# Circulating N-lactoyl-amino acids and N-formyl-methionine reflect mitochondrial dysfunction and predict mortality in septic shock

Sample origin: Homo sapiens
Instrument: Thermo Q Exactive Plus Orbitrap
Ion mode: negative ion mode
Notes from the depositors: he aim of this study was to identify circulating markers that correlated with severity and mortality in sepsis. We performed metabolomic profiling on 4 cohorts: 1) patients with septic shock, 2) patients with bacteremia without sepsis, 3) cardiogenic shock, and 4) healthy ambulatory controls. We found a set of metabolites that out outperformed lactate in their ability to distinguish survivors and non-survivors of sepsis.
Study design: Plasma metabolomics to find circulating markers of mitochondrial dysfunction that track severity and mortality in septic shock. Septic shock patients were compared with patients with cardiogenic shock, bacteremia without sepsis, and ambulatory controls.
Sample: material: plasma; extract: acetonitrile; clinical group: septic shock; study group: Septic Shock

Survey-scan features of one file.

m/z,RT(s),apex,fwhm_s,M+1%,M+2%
116.929,539,8.1e5,36,-,-
73.030,539,5.3e5,9,-,-
91.030,539,2.0e5,15,-,-
485.936,539,8.7e4,74,-,-
344.013,539,8.3e4,50,-,-
372.971,539,4.6e4,47,-,-
143.916,540,1.4e5,126,-,-
191.011,540,1.4e5,70,-,-
74.025,540,8.4e4,52,-,-
508.001,540,8.0e4,62,-,-
248.024,540,6.4e4,60,-,-
293.088,540,4.5e4,67,-,-
344.024,541,4.7e4,50,-,-
567.939,541,4.5e4,60,-,-
190.036,542,2.8e5,83,-,-
425.999,542,2.2e5,64,16,-
463.954,542,2.2e5,65,-,-
294.994,542,1.9e5,57,-,-
112.040,544,2.8e5,124,7,-
191.013,544,1.2e5,31,-,-
688.997,544,6.2e4,37,39,-
710.979,544,5.8e4,42,-,-
561.931,544,5.7e4,48,-,-
86.001,544,3.6e4,59,-,-
190.932,545,4.3e4,10,-,-
88.988,547,3.2e5,24,-,-
343.974,547,1.2e5,59,-,-
343.967,547,4.7e4,49,-,-
136.033,549,3.7e5,106,-,-
200.986,549,1.8e5,132,10,-
190.018,549,1.6e5,93,-,-
293.998,549,5.3e4,55,-,-
234.872,550,6.7e4,183,-,-
237.871,550,6.7e4,205,-,-
94.981,551,4.9e5,5,-,-
96.960,551,2.5e5,10,-,-
273.891,551,1.0e5,90,-,-
74.025,551,7.6e4,40,-,-
238.870,551,7.4e4,214,-,-
171.139,551,4.0e4,245,-,-
343.004,553,1.2e5,56,-,-
461.965,553,1.0e5,68,-,-
240.871,555,1.0e5,209,-,-
543.968,559,4.6e4,68,-,-
96.960,560,2.4e5,10,-,-
119.035,564,6.8e5,250,-,-
94.981,565,4.9e5,15,-,-
96.960,571,2.2e5,126,-,-
91.030,571,2.2e5,58,-,-
191.013,572,1.0e5,25,-,-
242.873,573,4.0e4,167,-,-
239.872,576,4.4e4,175,-,-
298.932,583,1.4e5,253,-,-
278.932,595,6.1e4,236,-,-
178.973,596,6.1e5,283,-,-
198.984,603,4.1e4,243,-,-
236.870,603,4.0e4,207,-,-
262.955,606,8.4e4,217,-,-
286.974,606,4.9e4,181,-,-
260.976,615,2.5e5,268,-,-
74.025,616,6.5e4,16,-,-
91.030,620,2.0e5,92,-,-
256.950,621,6.7e4,265,-,-
344.959,622,3.5e4,152,-,-
282.958,625,1.9e5,251,-,-
328.985,632,6.3e4,207,-,-
380.935,632,5.6e4,233,-,-
263.013,633,1.0e5,257,-,-
364.961,639,8.4e4,245,-,-
74.025,639,6.7e4,47,-,-
360.935,641,4.7e4,170,-,-
345.015,641,4.6e4,196,-,-
122.025,645,4.6e4,7,-,-
247.990,645,4.4e4,112,-,-
122.025,655,4.8e4,12,-,-
119.035,662,6.3e5,171,-,-
191.011,671,5.0e4,38,-,-
223.020,676,1.8e5,377,-,-
191.012,684,5.3e4,47,-,-
254.914,684,4.9e4,104,-,-
305.023,685,7.7e4,311,-,-
174.947,687,5.5e5,274,-,-
350.861,687,5.1e4,122,32,34
191.013,687,4.5e4,12,-,-
246.950,688,7.0e4,240,-,-
252.924,690,1.8e5,127,-,-
74.025,694,6.5e4,43,-,-
234.914,700,1.0e5,126,-,-
191.011,701,5.0e4,22,-,-
312.891,701,4.8e4,117,-,-
276.895,701,4.2e4,213,-,-
78.959,704,4.6e5,29,-,-
122.025,713,5.1e4,60,-,-
330.902,719,4.6e4,122,-,-
91.030,722,1.4e5,17,-,-
191.012,723,4.9e4,33,-,-
89.025,726,9.6e5,61,-,-
74.025,730,6.4e4,22,-,-
191.011,734,4.2e4,26,-,-
191.011,752,4.1e4,45,-,-
